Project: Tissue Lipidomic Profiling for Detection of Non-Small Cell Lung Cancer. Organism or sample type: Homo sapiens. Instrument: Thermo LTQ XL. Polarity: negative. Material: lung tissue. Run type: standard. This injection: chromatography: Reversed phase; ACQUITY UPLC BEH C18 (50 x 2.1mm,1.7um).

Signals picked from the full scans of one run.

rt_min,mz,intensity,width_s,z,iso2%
6.90,306.938,3.0e4,32,-,-
6.90,258.952,3.0e4,140,-,-
6.90,435.076,2.4e4,11,-,-
6.90,134.046,2.2e4,21,-,-
6.90,427.130,1.9e4,15,-,-
6.90,221.082,1.8e4,21,-,-
6.94,119.034,3.2e4,138,-,-
6.94,187.025,3.1e4,19,-,-
6.94,230.956,2.8e4,27,-,-
6.94,117.054,2.5e4,43,-,-
6.97,196.044,3.9e4,196,-,-
6.97,607.043,3.0e4,26,-,-
6.97,123.055,3.0e4,21,-,-
6.97,125.899,2.6e4,30,-,-
6.97,396.891,2.5e4,28,-,-
6.97,295.013,2.3e4,28,-,-
6.97,245.071,2.2e4,17,-,-
6.97,298.958,2.1e4,21,-,-
7.01,116.920,5.1e4,69,-,-
7.01,147.029,3.0e4,86,-,-
7.01,187.037,3.0e4,11,-,-
7.01,295.082,2.8e4,28,-,-
7.01,325.956,1.8e4,19,-,-
7.01,148.014,1.7e4,28,-,-
7.05,213.911,3.5e4,28,-,-
7.05,127.003,3.2e4,53,-,-
7.05,187.014,2.7e4,13,-,-
7.08,340.130,4.0e4,36,-,-
7.08,124.039,3.1e4,76,-,-
7.08,110.024,2.8e4,40,-,-
7.08,199.849,2.7e4,45,-,-
7.08,442.998,2.7e4,19,-,-
7.08,387.011,1.9e4,23,-,-
7.08,236.058,1.8e4,21,-,-
7.12,181.063,4.1e4,23,-,-
7.12,118.029,3.4e4,26,-,-
7.12,127.039,1.9e4,15,-,-
7.15,219.052,2.9e4,28,-,-
7.15,222.042,2.4e4,8,-,-
7.15,288.937,2.3e4,14,-,-
7.15,243.180,2.0e4,13,-,-
7.15,210.078,1.9e4,17,-,-
7.15,176.035,1.7e4,10,-,-
7.19,502.095,3.4e4,70,-,-
7.19,161.893,2.9e4,84,-,-
7.19,222.878,2.3e4,8,-,-
7.19,363.010,2.0e4,14,-,-
7.19,201.077,1.7e4,19,-,-
7.22,159.975,4.0e4,31,-,-
7.22,187.888,3.8e4,78,-,-
7.22,225.036,3.7e4,64,-,-
7.22,200.046,3.4e4,74,-,-
7.22,134.024,3.2e4,42,-,-
7.22,251.023,2.9e4,21,-,-
7.22,415.110,2.4e4,40,-,-
7.26,667.064,3.9e4,8,-,-
7.26,591.077,2.9e4,17,-,-
7.29,795.564,5.0e4,88,-,-
7.29,324.869,4.1e4,14,-,-
7.29,182.988,3.1e4,57,-,-
7.29,216.007,2.7e4,10,-,-
7.29,103.039,2.3e4,27,-,-
7.35,700.910,5.8e4,17,-,-
7.35,175.062,4.6e4,31,-,-
7.35,201.113,3.3e4,51,-,-
7.38,126.018,5.6e4,21,-,-
7.38,116.034,5.0e4,38,-,-
7.38,174.030,4.8e4,32,-,-
7.38,295.025,4.0e4,30,-,-
7.38,147.028,3.6e4,23,-,-
7.38,204.940,3.4e4,119,-,-
7.41,304.914,5.8e4,19,-,-
7.41,123.019,5.4e4,19,-,-
7.41,189.030,5.1e4,22,-,-
7.41,150.019,4.9e4,38,-,-
7.41,118.029,4.9e4,17,-,-
7.41,367.264,4.9e4,19,-,-
7.41,435.045,4.5e4,15,-,-
7.41,446.907,4.4e4,102,-,-
7.41,159.055,3.6e4,38,-,-
7.41,195.030,3.3e4,24,-,-
7.41,113.017,3.3e4,66,-,-
7.41,111.019,3.2e4,197,-,-
7.45,175.959,4.4e4,17,-,-
7.45,221.082,3.5e4,22,-,-
7.48,154.040,4.1e4,62,-,-
7.48,471.984,3.2e4,10,-,-
7.51,366.940,5.6e4,19,-,-
7.51,178.993,2.4e4,35,-,-
7.51,148.014,2.2e4,16,-,-
7.51,204.030,2.0e4,31,-,-
7.51,134.046,1.8e4,14,-,-
7.54,326.866,2.8e4,48,-,-
7.58,160.841,5.6e4,22,-,-
7.58,143.035,4.7e4,44,-,-
7.58,295.048,4.2e4,48,-,-
7.58,193.051,3.8e4,31,-,-
7.58,292.055,3.6e4,80,-,-
7.58,548.151,3.5e4,69,-,-
7.58,289.013,3.3e4,31,-,-
7.58,183.004,2.7e4,16,-,-
7.58,223.798,1.9e4,16,-,-
7.61,182.035,5.1e4,114,-,-
7.61,782.616,3.2e4,101,-,-
7.61,127.003,3.2e4,37,-,-
7.61,309.175,2.5e4,19,-,-
7.61,213.041,2.2e4,17,-,-
7.61,248.956,2.2e4,21,-,-
7.61,323.060,2.1e4,25,-,-
7.64,160.014,3.3e4,104,-,-
7.64,341.050,3.3e4,118,-,-
7.64,250.045,3.0e4,213,-,-
7.64,230.956,3.0e4,87,-,-
7.64,226.966,2.6e4,12,-,-
7.64,212.057,2.3e4,12,-,-
7.64,150.055,1.7e4,19,-,-
7.68,224.057,3.0e4,20,-,-
7.68,177.019,2.6e4,10,-,-
7.68,340.204,2.1e4,8,-,-
7.71,145.051,5.5e4,12,-,-
7.71,306.920,3.1e4,46,-,-
7.71,528.086,2.8e4,15,-,-
7.71,360.954,1.9e4,21,-,-
7.75,176.825,5.6e4,29,-,-
7.75,103.039,2.8e4,63,-,-
7.75,187.026,2.8e4,23,-,-
7.75,266.040,2.4e4,16,-,-
7.75,392.931,2.3e4,19,-,-
7.75,796.567,2.3e4,25,-,-
7.75,205.918,2.2e4,19,-,-
7.75,232.915,2.2e4,47,-,-
7.75,321.061,2.1e4,23,-,-
7.75,181.004,2.0e4,34,-,-
7.78,435.045,2.9e4,13,-,-
7.78,193.029,2.4e4,17,-,-
7.78,343.125,2.4e4,27,-,-
7.78,190.062,2.4e4,21,-,-
7.78,206.072,2.1e4,39,-,-
7.78,301.085,1.7e4,23,-,-
7.78,167.985,1.7e4,13,-,-
7.78,769.549,1.7e4,23,-,-
7.82,200.046,2.8e4,74,-,-
7.82,227.057,2.7e4,19,-,-
7.82,259.934,2.6e4,32,-,-
7.82,159.978,2.4e4,11,-,-
7.82,369.121,2.4e4,25,-,-
7.82,280.990,2.0e4,40,-,-
7.82,253.020,1.7e4,21,-,-
7.85,189.888,2.5e4,40,-,-
7.85,164.895,2.3e4,49,-,-
7.85,198.078,2.2e4,15,-,-
7.89,131.035,5.6e4,33,-,-
7.89,181.062,4.0e4,23,-,-
7.89,153.030,3.3e4,57,-,-
7.89,251.023,2.9e4,55,-,-
7.89,175.051,2.7e4,19,-,-
7.89,173.035,2.7e4,38,-,-
7.89,187.014,2.2e4,31,-,-
7.89,226.037,2.1e4,51,-,-
7.89,198.067,2.1e4,11,-,-
7.92,795.564,4.6e4,44,-,-
7.92,974.978,3.3e4,123,-,-
7.92,139.003,2.9e4,55,-,-
7.92,124.003,2.7e4,21,-,-
7.92,728.533,2.7e4,33,-,-
7.92,471.984,2.6e4,51,-,-
7.92,707.185,2.5e4,36,-,-
7.92,192.890,2.5e4,15,-,-
7.92,298.958,2.0e4,25,-,-
7.92,223.046,1.8e4,25,-,-
7.92,123.055,1.6e4,25,-,-
7.96,143.035,4.0e4,43,-,-
7.96,166.907,2.5e4,35,-,-
7.96,125.023,2.3e4,15,-,-
7.96,102.955,1.9e4,28,-,-
7.96,326.188,1.8e4,11,-,-
8.00,224.999,4.0e4,57,-,-
8.00,115.039,2.8e4,61,-,-
8.00,117.055,2.4e4,32,-,-
8.00,165.030,2.4e4,51,-,-
8.00,182.954,1.8e4,26,-,-
8.03,112.989,4.8e4,8,-,-
8.03,264.935,3.4e4,74,-,-
8.03,663.569,2.6e4,59,-,-
8.06,212.882,4.5e4,25,-,-
8.06,252.039,3.7e4,23,-,-
8.06,161.010,3.6e4,46,-,-
8.06,168.056,2.9e4,96,-,-
8.06,357.953,2.7e4,46,-,-
8.06,518.990,2.0e4,28,-,-
8.06,130.050,2.0e4,13,-,-
8.06,185.035,1.8e4,17,-,-
8.10,108.019,4.8e4,64,-,-
8.10,136.014,3.4e4,142,-,-
8.10,241.093,2.5e4,21,-,-
8.10,248.955,2.0e4,17,-,-
8.10,435.077,2.0e4,23,-,-
8.10,205.025,1.9e4,11,-,-
8.14,235.063,3.6e4,155,-,-
8.14,828.593,3.2e4,121,-,-
